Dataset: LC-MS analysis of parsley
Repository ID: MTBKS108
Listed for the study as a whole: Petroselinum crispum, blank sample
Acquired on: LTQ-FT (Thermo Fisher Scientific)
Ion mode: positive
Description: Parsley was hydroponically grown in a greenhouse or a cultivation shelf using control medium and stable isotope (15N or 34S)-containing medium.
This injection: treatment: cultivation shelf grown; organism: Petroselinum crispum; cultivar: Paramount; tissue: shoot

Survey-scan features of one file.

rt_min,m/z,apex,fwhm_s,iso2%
33.35,637.260,7.2e4,14,7
33.41,339.128,3.9e4,14,-
33.51,614.303,3.7e4,12,-
33.58,205.097,5.2e4,17,-
33.58,489.137,5.0e4,29,-
33.61,205.097,9.2e4,18,-
33.67,585.265,7.0e4,12,-
33.67,593.198,5.6e4,14,-
33.67,543.218,5.0e4,27,-
33.67,555.291,5.0e4,12,-
33.70,733.339,4.2e4,14,-
33.70,691.076,3.9e4,18,-
33.70,552.866,3.8e4,20,-
33.74,817.266,1.1e5,12,14
33.74,687.333,1.1e5,15,10
33.77,483.243,1.2e5,17,-
33.80,468.207,1.3e5,29,-
33.80,573.265,6.4e4,14,-
33.80,415.160,5.0e4,29,-
33.83,496.239,3.7e4,14,-
33.86,529.249,1.1e5,22,-
33.93,447.150,1.3e5,29,-
33.93,910.319,9.4e4,12,12
33.93,321.082,4.8e4,29,-
33.93,485.106,4.7e4,29,-
33.93,337.149,4.4e4,18,-
33.97,614.273,3.9e4,14,-
34.07,614.303,4.9e4,10,-
34.17,614.280,5.0e4,31,-
34.17,582.788,4.9e4,14,-
34.17,582.538,4.5e4,12,-
34.17,454.228,3.9e4,28,-
34.20,683.276,9.9e4,18,8
34.29,625.176,1.0e5,19,8
34.33,295.102,8.5e4,21,-
34.33,433.170,6.4e4,31,-
34.33,614.283,5.8e4,8,-
34.33,552.855,5.2e4,37,-
34.33,691.066,4.8e4,29,-
34.36,369.176,1.1e5,21,-
34.36,775.300,1.1e5,17,11
34.36,699.344,9.1e4,14,-
34.36,407.131,8.8e4,29,7
34.36,737.344,8.4e4,13,9
34.36,414.233,8.1e4,29,-
34.36,605.302,7.0e4,17,-
34.36,790.256,5.5e4,21,-
34.36,265.092,5.4e4,13,-
34.36,869.387,5.2e4,12,-
34.36,765.303,5.0e4,10,-
34.36,764.303,4.8e4,13,-
34.36,948.387,4.7e4,12,-
34.36,580.219,4.4e4,13,-
34.36,1122.541,4.3e4,13,19
34.36,761.302,4.3e4,23,-
34.39,366.212,7.9e4,16,-
34.39,759.326,6.8e4,17,-
34.39,614.310,5.2e4,10,-
34.39,552.881,4.5e4,12,-
34.39,391.157,3.8e4,29,-
34.46,614.301,4.8e4,10,-
34.46,691.087,3.9e4,18,-
34.49,552.859,4.7e4,10,-
34.52,686.286,6.6e4,12,-
34.52,452.195,5.6e4,12,-
34.59,614.291,5.2e4,28,-
34.59,552.866,3.8e4,20,-
34.63,483.244,4.8e4,20,-
34.66,318.118,5.4e4,28,-
34.66,618.203,4.4e4,16,-
34.86,614.308,3.8e4,10,-
34.90,342.176,1.3e5,22,-
34.90,666.318,5.5e4,16,-
34.93,427.217,6.0e4,16,-
34.93,642.261,4.8e4,22,-
34.93,406.243,4.3e4,18,-
34.96,611.161,1.1e5,20,7
34.96,351.177,6.4e4,24,-
35.33,467.155,4.6e4,18,-
35.40,440.149,1.0e5,20,-
35.40,339.092,3.7e4,34,-
35.44,365.138,4.7e4,28,-
35.57,457.192,6.5e4,23,-
35.57,399.165,4.0e4,22,-
35.60,778.370,7.3e4,13,-
35.60,474.218,4.6e4,23,-
35.63,400.181,1.4e5,28,-
35.63,428.213,8.1e4,32,-
35.66,421.111,7.3e4,26,-
35.66,541.275,5.7e4,15,-
35.66,963.278,5.6e4,13,-
35.76,573.302,3.8e4,13,-
35.82,485.259,1.1e5,17,-
35.82,552.853,4.2e4,44,-
35.85,476.176,5.3e4,25,-
35.85,463.124,3.7e4,17,-
35.91,383.155,7.4e4,28,-
35.91,614.288,5.9e4,15,-
35.91,691.072,4.8e4,13,-
35.94,670.235,9.3e4,27,-
35.94,469.254,3.9e4,17,-
35.94,802.278,3.8e4,23,-
35.98,645.323,1.0e5,21,-
35.98,979.309,3.8e4,23,-
36.01,614.267,5.5e4,12,-
36.01,345.137,4.2e4,32,-
36.04,389.217,4.6e4,18,-
36.07,552.843,5.0e4,16,-
36.07,487.227,4.9e4,38,-
36.07,339.092,4.2e4,29,-
36.14,614.278,5.2e4,32,-
36.14,365.063,3.8e4,29,-
36.17,552.857,4.5e4,27,-
36.17,327.107,4.0e4,27,-
36.21,828.350,9.2e4,29,-
36.24,502.250,1.4e5,29,-
36.24,969.441,1.3e5,23,13
36.24,986.466,4.1e4,23,-
36.27,516.192,9.2e4,24,-
36.27,499.166,7.8e4,24,-
36.27,983.383,4.1e4,11,21
36.30,614.292,6.3e4,51,-
36.30,552.865,5.9e4,28,-
36.30,502.603,3.9e4,24,-
36.33,425.093,7.8e4,24,-
36.33,474.191,4.6e4,23,-
36.42,473.191,5.7e4,10,-
36.45,325.139,6.1e4,11,-
36.49,504.219,7.6e4,15,-
36.49,516.229,5.9e4,19,-
36.52,1281.337,3.8e4,11,26
36.55,614.312,5.0e4,15,-
36.55,479.119,4.3e4,17,-
36.58,733.282,8.5e4,11,-
36.61,433.170,7.3e4,30,-
36.61,691.091,4.1e4,17,-
36.61,346.186,3.9e4,17,-
36.64,533.187,5.3e4,23,-
36.70,727.208,8.7e4,17,8
36.70,614.312,4.9e4,6,-
36.70,838.385,4.2e4,15,-
36.77,450.197,5.8e4,29,-
36.80,614.303,4.8e4,23,-
36.80,552.875,4.2e4,23,-
36.87,552.865,4.3e4,15,-
36.87,691.075,4.0e4,13,-
36.90,552.859,3.9e4,8,-
36.93,381.175,5.8e4,19,-
36.93,796.622,4.0e4,8,-
36.93,552.881,3.8e4,13,-
36.96,444.186,4.6e4,15,-
36.99,413.202,6.5e4,15,-
36.99,691.099,3.8e4,13,-
37.02,614.313,4.5e4,33,-
37.02,439.217,4.3e4,15,-
37.05,757.198,3.9e4,17,-
37.12,485.223,6.1e4,21,-
37.15,552.886,4.5e4,14,-
37.15,691.107,4.2e4,20,-
37.19,882.397,5.2e4,18,-
37.22,389.217,1.1e5,16,-
37.22,659.819,7.2e4,12,-
37.25,441.116,9.2e4,19,7
37.25,858.225,6.1e4,18,-
37.25,614.338,5.0e4,14,-
37.25,425.142,3.7e4,18,-
37.28,535.202,1.3e5,16,-
37.28,448.218,9.7e4,19,-
37.28,805.313,9.3e4,16,17
37.28,673.271,9.1e4,16,-
37.28,667.245,8.6e4,12,-
37.28,403.160,6.2e4,17,-
37.28,937.356,4.7e4,13,-
37.28,552.890,4.0e4,22,-
37.28,827.295,3.9e4,17,23
37.32,843.269,6.3e4,16,-
37.32,295.102,4.9e4,21,-
37.32,829.271,4.8e4,19,-
37.32,631.196,4.5e4,16,-
37.35,615.250,4.7e4,20,-
37.38,614.289,5.9e4,11,-
37.38,691.070,5.1e4,11,-
37.38,552.856,4.7e4,9,-
37.38,538.286,3.8e4,17,-
37.44,691.061,3.9e4,11,-
37.50,552.874,4.9e4,31,-
37.53,338.106,8.9e4,18,-
37.53,423.180,5.8e4,17,-
37.53,1052.272,5.7e4,13,-
37.53,320.095,5.1e4,18,-
37.53,692.259,5.0e4,11,-
37.53,682.218,4.3e4,11,-
37.56,820.343,8.0e4,13,-
37.56,552.861,4.5e4,17,-
37.56,1393.318,4.2e4,15,29
37.59,614.322,9.9e4,19,-
37.59,552.894,8.9e4,11,-
37.59,691.109,8.2e4,14,-
37.59,874.354,5.4e4,15,-
37.59,465.233,3.9e4,30,-
